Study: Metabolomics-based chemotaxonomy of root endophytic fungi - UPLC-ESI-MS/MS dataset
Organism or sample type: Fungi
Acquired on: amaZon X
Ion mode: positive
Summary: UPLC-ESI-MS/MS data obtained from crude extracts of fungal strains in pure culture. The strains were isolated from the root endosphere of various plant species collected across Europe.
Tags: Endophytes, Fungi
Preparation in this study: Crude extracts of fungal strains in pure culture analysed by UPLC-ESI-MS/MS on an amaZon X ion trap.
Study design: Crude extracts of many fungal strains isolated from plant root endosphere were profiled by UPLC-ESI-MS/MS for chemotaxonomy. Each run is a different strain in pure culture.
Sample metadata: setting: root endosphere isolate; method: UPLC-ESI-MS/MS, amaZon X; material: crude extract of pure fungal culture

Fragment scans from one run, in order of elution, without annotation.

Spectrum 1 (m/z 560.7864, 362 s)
M/Z: 253.169 277.074 305.102 366.277 380.265 381.323 398.319 399.288 399.486 454.225 543.029 543.828
Abundance: 4.5 4.5 6.1 9.3 27.5 7.2 100.0 22.3 5.5 3.1 3.9 3.2

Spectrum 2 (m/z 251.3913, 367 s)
M/Z: 139.055 140.073 145.089 149.097 157.159 163.147 167.049 168.014 173.070 174.116 177.121 183.069 187.047 189.119 191.102 201.025 205.110 209.108 218.098 233.076 234.084
Abundance: 81.2 3.3 8.8 3.4 3.5 3.5 7.6 4.6 11.4 7.0 9.3 3.7 3.3 8.5 7.7 3.9 59.0 7.5 3.1 100.0 5.7

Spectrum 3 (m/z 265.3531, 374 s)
M/Z: 139.015 175.082 177.090 191.091 203.064 204.088 214.967 247.047 247.999
Abundance: 10.9 3.7 4.1 6.9 100.0 12.0 3.1 81.1 6.7

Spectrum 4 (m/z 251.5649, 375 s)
M/Z: 111.116 121.122 131.053 135.095 139.063 141.007 145.052 149.090 161.051 167.046 168.049 169.019 173.021 174.136 177.099 178.079 189.053 191.103 193.036 201.082 205.095 206.119 206.983 208.103 209.085 214.970 233.086 235.105
Abundance: 3.9 4.3 5.6 9.3 76.3 4.6 5.8 13.4 5.4 27.0 47.4 5.0 11.6 9.4 16.7 4.3 4.3 20.4 19.2 5.6 33.0 5.1 4.2 7.3 52.8 3.9 100.0 18.9

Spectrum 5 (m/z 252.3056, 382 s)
M/Z: 139.057 141.092 167.076 173.116 205.115 206.133 208.120 209.126 233.094 234.120
Abundance: 16.1 6.3 3.3 3.2 25.1 3.6 5.6 16.3 100.0 15.2

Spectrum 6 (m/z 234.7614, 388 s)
M/Z: 121.145 122.989 131.104 139.053 145.120 147.048 149.075 157.097 159.171 163.179 173.090 174.087 175.095 177.086 187.082 189.124 191.056 192.051 201.063 202.036 205.114 206.101 215.129 217.163
Abundance: 3.5 4.0 3.9 5.5 28.3 4.6 4.6 4.9 6.3 7.5 100.0 16.0 10.6 6.2 9.8 25.3 65.1 3.8 73.7 8.6 90.6 16.6 4.5 9.7

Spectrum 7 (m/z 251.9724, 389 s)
M/Z: 111.147 139.099 141.051 147.148 149.119 165.102 167.064 169.105 173.110 175.099 177.092 181.086 189.078 191.106 201.093 205.064 206.054 207.098 209.074 210.092 219.082 223.074 233.074 234.072
Abundance: 7.0 17.7 15.3 6.1 3.1 5.5 4.5 17.1 6.4 7.2 6.1 30.8 3.0 5.1 3.5 100.0 9.9 12.5 56.1 7.6 11.6 3.9 79.8 16.3

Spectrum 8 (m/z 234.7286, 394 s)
M/Z: 133.090 139.061 145.132 147.141 159.067 163.149 173.077 174.083 175.139 177.020 187.101 189.106 191.076 192.076 201.054 202.057 203.101 205.084 206.160 215.075 217.154 219.053
Abundance: 3.6 5.2 16.8 6.5 9.9 5.3 100.0 18.4 9.8 4.9 5.5 19.1 54.0 7.1 54.4 6.7 3.9 94.5 6.1 4.4 6.0 4.7

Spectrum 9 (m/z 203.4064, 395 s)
M/Z: 105.098 107.103 109.101 119.142 121.138 123.161 133.135 147.119 159.144 159.897 161.083 173.153 175.172 178.921 183.116
Abundance: 40.4 7.8 47.5 56.5 28.5 30.0 56.2 100.0 11.2 3.6 39.2 3.7 33.4 3.4 4.6

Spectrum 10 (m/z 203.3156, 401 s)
M/Z: 105.116 107.093 109.094 111.053 119.147 121.108 123.144 131.078 133.129 135.158 147.083 159.081 161.070 173.173 175.132 178.917
Abundance: 31.9 9.3 36.9 4.5 18.7 19.6 25.3 6.6 63.9 5.0 100.0 5.9 52.1 3.0 17.9 6.4

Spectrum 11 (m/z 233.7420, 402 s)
M/Z: 131.157 133.178 139.024 145.135 147.136 159.110 163.163 173.088 174.085 177.092 187.132 189.099 191.069 191.993 201.078 205.072 206.074 215.072 219.068
Abundance: 7.0 4.0 3.7 43.3 8.6 6.4 7.4 88.0 12.6 5.6 10.0 14.1 62.4 5.3 62.2 100.0 3.6 6.4 4.3

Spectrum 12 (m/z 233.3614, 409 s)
M/Z: 131.123 133.133 145.099 147.135 149.067 153.014 159.092 163.111 173.097 174.112 175.068 177.063 187.102 189.116 191.097 201.080 205.096 215.029 219.123
Abundance: 3.4 3.3 33.6 7.4 4.4 3.9 6.0 9.7 80.5 13.5 3.4 6.1 6.0 13.2 56.6 62.3 100.0 4.4 4.8

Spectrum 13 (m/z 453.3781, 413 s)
M/Z: 173.085 191.123 201.044 205.111 233.087 234.059 261.149 297.167 394.286 407.203 409.318 435.223 437.289
Abundance: 4.5 3.9 3.4 7.3 100.0 13.4 7.1 4.6 5.4 5.0 4.2 10.4 4.5

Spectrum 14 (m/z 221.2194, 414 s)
M/Z: 123.165 137.144 147.134 161.131 165.099 175.085 177.139 183.043 184.061 193.031 203.065 204.059
Abundance: 8.5 10.9 37.2 8.6 100.0 67.7 4.1 95.8 6.0 3.3 62.9 3.2

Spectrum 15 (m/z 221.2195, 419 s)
M/Z: 123.059 137.129 147.112 161.082 165.100 175.078 177.136 183.076 184.137 203.088 204.107
Abundance: 6.2 11.7 28.8 5.6 100.0 66.7 5.3 88.9 5.8 72.5 3.5

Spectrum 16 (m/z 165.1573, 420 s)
M/Z: 134.022
Abundance: 100.0

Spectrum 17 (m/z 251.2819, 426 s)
M/Z: 111.086 133.066 141.048 141.998 147.161 157.110 172.995 174.108 175.057 177.088 189.089 191.010 209.107 219.010 233.049 233.210
Abundance: 5.9 6.7 100.0 3.2 7.7 8.2 4.5 3.9 28.5 38.8 20.2 5.1 3.6 17.9 5.6 3.5

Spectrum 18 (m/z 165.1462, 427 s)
M/Z: 107.039 121.130 135.145 144.928
Abundance: 100.0 89.7 15.8 88.7

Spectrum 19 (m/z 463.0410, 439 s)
M/Z: 205.084 213.137 222.045 240.999 243.064 244.018 244.999 267.123 269.129 319.122 321.063 335.152 337.135 359.178 363.820 372.180 385.310 397.866 425.320 426.184 426.411 443.267 444.242 444.835 445.249 446.132
Abundance: 4.5 5.3 4.3 3.4 100.0 7.4 6.8 4.8 4.4 3.8 3.3 3.5 5.1 3.1 5.6 3.2 5.9 3.8 11.8 3.2 3.3 48.1 14.3 3.6 14.6 5.0

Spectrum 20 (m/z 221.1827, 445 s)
M/Z: 107.112 109.139 119.093 121.089 123.119 125.041 133.098 135.014 137.139 145.107 147.108 159.148 161.113 163.155 165.064 173.078 175.101 177.218 183.028 185.087 201.010 203.098
Abundance: 4.6 3.8 5.1 5.8 18.5 6.3 3.8 5.4 24.9 6.6 36.5 7.0 14.1 4.1 100.0 11.5 35.7 4.8 75.0 3.7 3.7 46.9

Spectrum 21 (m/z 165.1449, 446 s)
M/Z: 106.491 107.087 120.990 140.303 163.585
Abundance: 3.4 100.0 10.7 6.4 11.9

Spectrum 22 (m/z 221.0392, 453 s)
M/Z: 119.089 120.998 123.077 125.036 133.100 137.138 147.118 161.093 163.107 165.065 175.076 177.045 179.013 183.064 184.037 185.051 188.050 191.043 201.090 203.107
Abundance: 6.0 4.4 18.5 4.7 5.6 22.9 28.5 19.9 10.5 96.1 37.1 3.6 5.6 56.2 5.3 7.6 6.7 5.0 3.6 100.0

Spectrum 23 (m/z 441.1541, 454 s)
M/Z: 221.154 253.120 275.184 281.136 283.169 285.149 297.103 307.195 311.177 335.085 347.224 353.249 363.201 365.244 377.257 387.246 393.254 395.255 403.247 404.279 405.281 406.266 409.205 411.250 421.250 422.241 423.284 424.241
Abundance: 4.5 6.6 4.3 9.0 8.4 5.4 4.7 4.1 4.1 8.5 5.2 6.1 4.4 6.5 4.0 8.4 9.6 7.5 12.1 4.3 31.8 10.4 5.1 16.8 50.1 19.2 100.0 21.5

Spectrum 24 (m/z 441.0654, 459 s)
M/Z: 227.150 231.144 265.131 279.206 281.123 283.129 311.199 313.158 335.142 337.126 351.138 353.142 365.243 375.199 377.252 383.242 387.230 393.225 397.082 403.208 404.239 405.262 406.273 411.259 421.242 422.251 423.240 424.210
Abundance: 5.0 5.3 7.1 6.0 9.6 8.2 5.4 5.9 10.3 5.3 8.9 5.0 6.3 9.1 6.0 4.9 8.5 15.5 5.5 22.7 9.8 36.6 7.9 11.9 71.2 20.8 100.0 15.7

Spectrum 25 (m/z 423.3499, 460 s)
M/Z: 209.081 215.174 225.105 227.120 241.140 243.114 253.153 265.091 281.173 283.120 285.125 293.091 309.152 311.202 313.145 317.128 321.196 323.152 335.152 353.200 365.184 377.208 387.230 393.205 403.233 404.185 405.258 406.137
Abundance: 6.8 8.8 6.4 5.9 7.0 7.1 5.8 6.2 7.4 17.3 6.9 6.8 7.7 16.1 6.8 6.2 6.2 10.5 8.6 16.1 9.4 11.1 11.1 8.0 11.3 12.5 100.0 6.8

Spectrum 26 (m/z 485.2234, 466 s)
M/Z: 160.055 175.126 203.111 204.113 205.072 221.115 235.122 247.102 265.080 266.052 383.053 385.076 394.130 411.090 439.207 441.236 449.184 465.215 466.214 467.177 468.180
Abundance: 4.3 4.4 52.9 10.7 5.3 22.8 4.0 9.5 100.0 9.0 3.1 4.7 3.3 4.0 4.6 3.9 4.2 6.7 6.0 55.1 27.9

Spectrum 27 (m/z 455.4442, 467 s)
M/Z: 173.117 223.165 233.107 273.164 281.116 283.127 299.051 309.134 311.111 313.140 317.102 327.152 353.088 371.206 381.202 391.186 407.291 409.229 410.288 418.103 419.264 420.272 421.251 425.238 436.210 437.201 438.251 439.230
Abundance: 4.5 5.2 6.0 5.0 5.9 4.4 6.2 5.6 5.2 4.5 4.4 7.5 5.8 4.8 4.7 6.5 5.8 7.3 5.3 4.4 30.2 8.2 10.2 5.4 35.7 100.0 36.5 21.1

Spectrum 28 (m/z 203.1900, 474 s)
M/Z: 105.099 108.993 119.054 121.114 133.098 147.110 159.102 161.134 162.195 175.137
Abundance: 25.8 3.1 11.3 12.4 23.6 100.0 7.1 56.5 7.9 7.3

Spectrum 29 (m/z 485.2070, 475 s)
M/Z: 203.053 221.092 235.044 245.176 261.111 265.094 374.024 391.187 408.179 411.194 419.120 423.286 425.298 427.169 437.287 439.212 440.329 441.220 447.253 449.227 450.204 451.204 454.105 455.172 465.286 466.278 467.225 468.219
Abundance: 5.0 4.0 4.8 16.3 5.4 10.3 4.2 5.0 3.6 3.3 3.5 9.2 3.7 4.2 3.3 13.1 7.9 3.3 3.7 8.5 8.1 3.9 3.5 4.5 52.7 23.7 100.0 36.3

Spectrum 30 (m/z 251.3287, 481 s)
M/Z: 111.058 119.128 133.139 139.054 141.111 145.139 147.117 155.098 157.107 163.074 167.046 173.070 174.088 175.087 177.102 183.069 191.131 193.100 195.047 201.071 203.075 205.117 207.039 209.143 219.049 221.063 223.113 233.081
Abundance: 5.7 5.5 4.8 43.2 13.3 10.2 5.1 6.8 10.0 16.6 22.2 15.4 5.3 10.7 18.8 13.1 32.8 8.1 10.0 4.8 6.6 37.7 5.9 10.1 100.0 5.6 30.6 76.6

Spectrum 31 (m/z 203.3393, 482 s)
M/Z: 105.065 106.975 109.130 119.115 121.142 133.144 133.929 139.913 145.139 147.092 148.077 159.127 161.120 162.187 174.937 175.121 178.935 180.899 187.118 190.100
Abundance: 34.8 3.2 3.4 18.3 22.1 28.4 3.5 3.3 4.6 100.0 3.9 7.4 98.4 8.4 4.2 5.2 5.8 4.6 4.0 8.1

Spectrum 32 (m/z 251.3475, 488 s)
M/Z: 111.098 139.056 141.070 147.108 149.117 157.056 159.086 163.060 167.103 173.055 174.101 175.084 177.063 181.060 182.978 191.073 193.060 195.138 201.083 203.041 205.127 207.112 209.104 219.060 221.015 223.106 231.984 233.104
Abundance: 18.7 65.3 81.3 25.3 9.8 12.5 13.3 19.8 14.2 23.0 21.6 36.8 27.5 30.4 21.8 22.3 9.3 24.9 16.5 8.8 76.1 23.6 65.8 100.0 16.5 31.8 11.9 89.5

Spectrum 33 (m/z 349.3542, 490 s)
M/Z: 155.991 187.042 215.054 263.090 267.245 285.210 285.988 295.058 304.038 304.308 308.148 312.225 313.176 326.928 330.057 331.219 332.211 333.158 334.985 337.019
Abundance: 42.0 53.2 29.3 33.9 19.9 44.9 69.0 24.5 18.0 20.7 24.1 18.3 69.0 26.8 24.5 100.0 57.6 37.7 25.8 20.2

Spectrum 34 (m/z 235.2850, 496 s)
M/Z: 119.140 131.097 133.143 135.061 144.084 147.069 151.038 157.104 159.112 161.087 175.083 176.124 179.131 185.106 189.137 191.129 193.115 203.048 207.089 217.056
Abundance: 3.8 9.8 4.7 4.4 6.5 17.6 4.1 10.8 86.3 8.5 27.9 31.4 7.5 19.2 56.2 100.0 5.9 53.9 20.2 17.3

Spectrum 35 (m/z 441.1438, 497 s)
M/Z: 179.166 221.100 261.117 265.132 267.161 277.130 283.189 293.127 321.103 335.154 351.167 353.175 365.255 367.147 381.213 383.244 385.233 387.213 395.250 403.242 404.203 405.221 406.219 415.170 421.230 422.242 423.256 424.258
Abundance: 8.4 15.4 7.2 7.6 12.8 6.7 8.3 6.4 6.3 7.1 6.1 22.1 10.2 8.1 6.3 13.5 6.9 12.4 8.5 23.9 9.7 70.9 14.7 65.1 62.6 22.6 100.0 24.5

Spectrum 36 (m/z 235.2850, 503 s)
M/Z: 117.144 119.130 129.152 131.157 133.155 135.173 139.111 144.129 147.143 149.159 151.125 157.139 159.126 161.142 162.129 165.102 175.097 176.119 179.154 185.081 189.125 191.137 193.102 202.093 203.108 207.103 217.059
Abundance: 7.5 10.5 3.1 29.7 10.3 5.1 8.8 8.9 35.2 4.1 14.6 42.7 100.0 15.2 4.7 8.7 66.0 29.4 12.6 46.3 81.2 64.3 20.7 6.8 54.9 24.3 18.5

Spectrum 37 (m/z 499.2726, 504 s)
M/Z: 157.134 234.096 235.139 292.012 294.067 379.233 379.708 380.157 380.654 381.142 382.129 390.855 391.148 391.753 392.061 392.349 392.747 393.164 393.912 395.100 438.105 438.416 438.798 439.136 439.389 440.000 440.825 453.197
Abundance: 7.1 3.3 19.1 14.0 5.5 22.0 69.9 100.0 30.8 32.2 8.3 3.5 6.9 8.8 4.5 3.1 4.8 8.9 3.4 3.7 3.1 3.3 17.8 13.8 8.2 8.9 6.9 3.8

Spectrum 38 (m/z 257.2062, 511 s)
M/Z: 128.022 179.991 183.116 192.836 193.928 207.115 210.897 213.060 213.211 233.799 237.078
Abundance: 100.0 25.7 37.2 29.5 17.3 11.9 29.0 4.1 5.0 6.3 33.9

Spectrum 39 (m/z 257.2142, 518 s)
M/Z: 135.148 144.147 161.053 173.122 180.075 185.147 192.999 195.117 213.017 213.230 215.085 220.866 227.991 233.801 235.116 237.194 237.834 239.242 240.053 245.023
Abundance: 30.4 54.6 43.2 32.6 28.4 22.9 47.8 61.8 64.8 25.6 54.4 30.9 31.3 19.9 24.0 100.0 56.8 52.3 29.5 23.3

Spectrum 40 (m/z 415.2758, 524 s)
M/Z: 119.138 127.008 133.127 211.116 218.116 236.991 246.989 251.167 255.264 257.091 259.084 261.160 277.047 279.039 295.073 297.116 325.209 327.123 332.022 342.101 354.116 359.220 369.199 376.115 395.300 396.044 397.246 399.130
Abundance: 100.0 11.3 5.7 4.7 5.3 4.2 13.5 6.6 4.9 7.1 4.7 4.8 10.9 10.3 22.7 6.5 4.5 4.7 7.0 4.1 8.4 4.0 7.0 5.1 16.7 7.7 38.2 9.5

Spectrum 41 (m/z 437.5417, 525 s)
M/Z: 187.086 189.128 249.160 253.169 261.168 263.147 277.102 279.143 280.123 281.177 283.159 284.205 285.184 293.135 295.155 305.106 307.179 311.186 365.210 375.280 389.223 393.284 399.233 403.263 417.222 418.236 419.232 421.208
Abundance: 11.7 9.3 9.1 10.8 26.0 14.0 11.2 38.1 11.2 28.8 81.1 13.1 32.6 10.2 17.9 13.3 14.9 14.5 14.5 11.8 14.8 23.7 15.8 34.0 100.0 34.4 15.6 80.8

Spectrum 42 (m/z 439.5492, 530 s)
M/Z: 191.158 227.089 245.140 265.156 267.116 281.071 283.167 284.185 285.155 286.104 295.111 311.120 347.240 365.271 381.188 393.262 403.229 404.228 405.245 421.228 422.239 423.302
Abundance: 4.0 5.2 4.3 3.7 4.8 4.8 24.3 7.9 18.7 3.2 7.0 7.5 3.1 9.7 6.6 13.9 18.0 7.0 3.2 100.0 22.1 4.1

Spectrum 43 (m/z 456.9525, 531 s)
M/Z: 155.133 235.120 403.246 421.269 422.282 437.267 438.329 439.258 440.199
Abundance: 4.0 3.5 4.4 52.8 18.1 12.5 4.7 100.0 28.8

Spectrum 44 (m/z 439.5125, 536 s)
M/Z: 161.131 191.071 227.085 231.117 267.112 281.153 283.149 284.143 285.158 293.155 309.194 311.094 363.202 365.193 375.184 381.255 393.265 394.270 403.258 404.202 421.230 422.224 423.237
Abundance: 6.4 4.9 5.0 3.0 5.3 4.8 15.3 6.3 14.3 3.2 3.6 8.5 3.0 5.7 3.3 11.6 15.8 5.1 17.0 4.2 100.0 26.0 4.2

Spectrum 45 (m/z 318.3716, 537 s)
M/Z: 264.329 265.263 270.295 282.289 283.285 300.268 301.271
Abundance: 4.6 6.9 4.0 60.4 10.4 100.0 14.7

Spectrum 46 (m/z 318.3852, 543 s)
M/Z: 252.282 264.180 265.222 270.313 282.274 283.296 300.286 301.245
Abundance: 3.0 4.7 7.8 8.8 54.9 14.8 100.0 16.1

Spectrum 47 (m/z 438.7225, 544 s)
M/Z: 187.027 189.087 215.179 229.116 243.106 251.105 257.099 267.179 279.141 281.145 282.167 283.122 284.153 285.177 295.142 361.234 363.242 375.194 391.263 392.282 393.192 401.220 403.158 409.299 419.236 420.211 421.232 422.189
Abundance: 18.8 10.8 7.8 7.6 29.3 7.6 15.2 8.0 9.5 46.0 23.5 100.0 22.2 11.2 8.0 7.0 14.8 7.8 31.5 7.8 14.5 21.8 9.7 9.0 67.7 20.2 43.8 19.7

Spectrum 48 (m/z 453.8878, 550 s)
M/Z: 175.124 176.141 235.131 279.185
Abundance: 100.0 17.4 13.2 4.5

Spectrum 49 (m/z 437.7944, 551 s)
M/Z: 155.135 171.104 189.032 225.118 231.149 265.152 267.163 281.125 283.147 285.159 293.210 295.121 297.190 309.166 311.196 323.258 335.197 345.198 363.196 365.170 375.259 391.262 393.212 403.234 418.214 419.206 420.132 421.242
Abundance: 7.0 6.0 4.5 8.7 4.9 5.8 12.1 18.4 57.7 24.8 5.3 13.5 7.1 12.1 17.5 8.1 5.0 4.6 6.8 13.2 5.1 7.4 29.9 38.2 11.0 19.1 9.1 100.0

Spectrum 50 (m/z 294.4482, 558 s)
M/Z: 100.025 105.125 133.147 179.097 192.959 211.022 224.073 234.217 251.193 252.026 259.197 263.035 265.897 266.982 270.705 273.303 275.136 276.187 277.188 277.897 292.946
Abundance: 35.2 72.3 42.2 34.6 29.3 30.7 30.6 35.4 40.4 39.6 64.5 65.5 50.2 65.5 56.0 29.9 75.9 100.0 30.0 35.0 43.6

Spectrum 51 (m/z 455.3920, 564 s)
M/Z: 159.077 175.136 184.139 201.173 203.129 205.040 207.220 217.194 221.064 233.097 235.115 236.150 259.181 269.115 283.153 287.123 301.132 329.143 379.204 399.154 411.218 419.259 421.385 435.192 436.207 437.245 438.218 439.244
Abundance: 3.4 22.9 4.1 4.4 6.5 3.4 4.1 4.7 5.5 5.9 100.0 13.0 4.7 8.7 10.7 6.1 7.9 5.3 4.6 4.0 8.9 5.1 6.1 6.8 4.4 31.2 11.1 8.9
